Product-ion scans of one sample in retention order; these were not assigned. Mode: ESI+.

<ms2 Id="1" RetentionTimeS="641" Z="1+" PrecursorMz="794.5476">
<mz>60.0817 86.0973 125.0004 184.0740 185.0777 794.5482</mz>
<h>4 23 11 100 3 26</h>
</ms2>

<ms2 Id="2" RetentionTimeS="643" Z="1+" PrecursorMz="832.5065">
<mz>60.0818 86.0973 125.0005 184.0741 185.0777</mz>
<h>4 20 10 100 15</h>
</ms2>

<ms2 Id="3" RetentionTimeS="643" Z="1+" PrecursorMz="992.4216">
<mz>86.0974 125.0005 184.0741 185.0776 992.4294</mz>
<h>22 14 100 8 14</h>
</ms2>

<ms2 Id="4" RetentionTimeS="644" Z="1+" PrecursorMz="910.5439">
<mz>86.0973 125.0005 184.0741 185.0778 910.5403</mz>
<h>23 12 100 6 13</h>
</ms2>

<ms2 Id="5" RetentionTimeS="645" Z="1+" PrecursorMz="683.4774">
<mz>59.0614 73.0478 91.0583 149.0454 167.0558 225.0435 239.0957 285.0103 299.0635 355.0711 359.0298 429.0902</mz>
<h>100 14 18 4 9 9 8 6 6 9 17 19</h>
</ms2>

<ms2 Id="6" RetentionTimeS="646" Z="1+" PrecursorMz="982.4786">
<mz>86.0973 91.9308 125.0005 184.0741 185.0775 982.4885</mz>
<h>27 5 15 100 6 17</h>
</ms2>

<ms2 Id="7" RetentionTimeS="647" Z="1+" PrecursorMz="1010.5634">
<mz>86.0973 125.0004 184.0740 185.0775 1010.5672</mz>
<h>23 14 100 5 17</h>
</ms2>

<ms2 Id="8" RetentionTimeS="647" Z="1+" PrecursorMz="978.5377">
<mz>86.0973 91.9315 125.0004 184.0740 185.0778 198.0896 920.5051 942.5695 978.5388</mz>
<h>25 3 12 100 5 6 3 4 15</h>
</ms2>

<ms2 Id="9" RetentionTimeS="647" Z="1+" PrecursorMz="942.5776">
<mz>86.0973 125.0004 184.0740 874.5709 906.6049 907.6065</mz>
<h>21 12 100 4 6 3</h>
</ms2>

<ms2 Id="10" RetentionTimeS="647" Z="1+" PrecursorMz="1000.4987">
<mz>86.0974 125.0004 184.0741 964.5167 1000.4995</mz>
<h>24 11 100 3 11</h>
</ms2>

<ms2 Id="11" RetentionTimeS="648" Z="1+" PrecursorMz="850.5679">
<mz>60.0818 86.0973 125.0004 184.0740 185.0776 850.5721</mz>
<h>3 18 10 100 5 7</h>
</ms2>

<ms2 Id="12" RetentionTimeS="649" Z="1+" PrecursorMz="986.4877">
<mz>86.0973 125.0004 184.0740 185.0777 986.4921</mz>
<h>23 13 100 5 17</h>
</ms2>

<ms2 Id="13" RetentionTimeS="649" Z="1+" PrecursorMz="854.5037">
<mz>60.0818 86.0973 125.0005 146.9821 184.0741 185.0776 780.5543</mz>
<h>4 21 11 5 100 9 4</h>
</ms2>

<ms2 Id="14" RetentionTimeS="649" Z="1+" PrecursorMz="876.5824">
<mz>86.0973 125.0004 184.0740 185.0779 876.5731</mz>
<h>22 13 100 5 6</h>
</ms2>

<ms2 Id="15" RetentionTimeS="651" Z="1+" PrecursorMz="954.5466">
<mz>86.0973 125.0004 184.0741 185.0779 895.4987 896.4954 897.5037</mz>
<h>22 11 100 6 3 15 5</h>
</ms2>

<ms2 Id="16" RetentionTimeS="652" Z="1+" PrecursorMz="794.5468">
<mz>86.0974 125.0005 184.0741 185.0771 198.0899 794.5497</mz>
<h>23 10 100 6 9 19</h>
</ms2>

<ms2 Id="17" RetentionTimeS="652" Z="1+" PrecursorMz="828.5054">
<mz>60.0818 86.0973 125.0005 184.0740 185.0778 756.5572</mz>
<h>4 18 10 100 5 5</h>
</ms2>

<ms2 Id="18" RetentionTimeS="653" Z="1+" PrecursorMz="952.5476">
<mz>86.0973 91.9328 125.0003 184.0741 185.0778 894.4987 895.5013</mz>
<h>22 3 11 100 4 20 8</h>
</ms2>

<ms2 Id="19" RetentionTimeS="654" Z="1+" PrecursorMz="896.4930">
<mz>86.0973 125.0004 184.0740 185.0777 896.4954</mz>
<h>21 12 100 7 10</h>
</ms2>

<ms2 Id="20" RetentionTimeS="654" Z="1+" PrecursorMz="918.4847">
<mz>71.0739 86.0973 125.0004 146.9823 184.0740 185.0782 625.4837 626.4854</mz>
<h>3 25 11 11 100 4 6 3</h>
</ms2>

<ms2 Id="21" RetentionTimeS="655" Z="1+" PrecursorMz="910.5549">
<mz>86.0973 125.0004 184.0740 185.0775 910.5499</mz>
<h>21 12 100 5 14</h>
</ms2>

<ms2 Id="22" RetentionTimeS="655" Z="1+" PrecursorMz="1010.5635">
<mz>86.0973 125.0004 184.0740 185.0776 1010.5663</mz>
<h>20 13 100 6 15</h>
</ms2>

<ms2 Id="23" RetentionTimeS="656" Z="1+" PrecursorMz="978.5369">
<mz>86.0973 91.9293 125.0004 184.0741 185.0776 198.0900 920.4844 978.5371</mz>
<h>22 3 12 100 7 4 3 15</h>
</ms2>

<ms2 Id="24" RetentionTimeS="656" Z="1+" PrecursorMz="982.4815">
<mz>86.0973 91.9299 125.0004 184.0741 185.0780 982.4872</mz>
<h>26 4 14 100 6 20</h>
</ms2>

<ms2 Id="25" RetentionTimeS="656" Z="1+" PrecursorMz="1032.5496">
<mz>86.0973 91.9315 125.0005 184.0740 739.5486 740.5500 973.4705</mz>
<h>39 12 14 100 20 9 8</h>
</ms2>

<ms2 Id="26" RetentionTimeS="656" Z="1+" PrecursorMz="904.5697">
<mz>86.0973 125.0004 184.0741 185.0777 904.5579</mz>
<h>23 12 100 5 10</h>
</ms2>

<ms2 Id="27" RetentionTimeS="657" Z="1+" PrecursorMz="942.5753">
<mz>86.0973 125.0004 184.0740 906.6046 942.5854</mz>
<h>19 12 100 4 10</h>
</ms2>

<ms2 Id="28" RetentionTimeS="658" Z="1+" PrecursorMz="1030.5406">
<mz>86.0973 125.0004 184.0740 185.0780 739.5488 740.5517 1030.5256</mz>
<h>27 14 100 4 17 4 30</h>
</ms2>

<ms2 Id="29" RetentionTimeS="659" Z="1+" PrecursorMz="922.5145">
<mz>86.0973 125.0004 184.0740 185.0777 922.5123</mz>
<h>20 11 100 6 8</h>
</ms2>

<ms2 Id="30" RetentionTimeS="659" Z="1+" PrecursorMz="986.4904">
<mz>86.0973 91.9287 125.0004 146.9822 184.0740 185.0781 918.4750 986.4914</mz>
<h>25 4 14 3 100 7 6 17</h>
</ms2>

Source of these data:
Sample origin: Homo sapiens
Acquired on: Q-Exactive
Preparation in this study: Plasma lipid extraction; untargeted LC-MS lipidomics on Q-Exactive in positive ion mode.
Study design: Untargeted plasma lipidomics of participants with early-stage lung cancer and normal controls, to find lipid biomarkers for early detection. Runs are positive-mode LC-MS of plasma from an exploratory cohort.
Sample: clinical group: normal control; material: plasma; method: positive mode LC-MS, Q-Exactive
Project: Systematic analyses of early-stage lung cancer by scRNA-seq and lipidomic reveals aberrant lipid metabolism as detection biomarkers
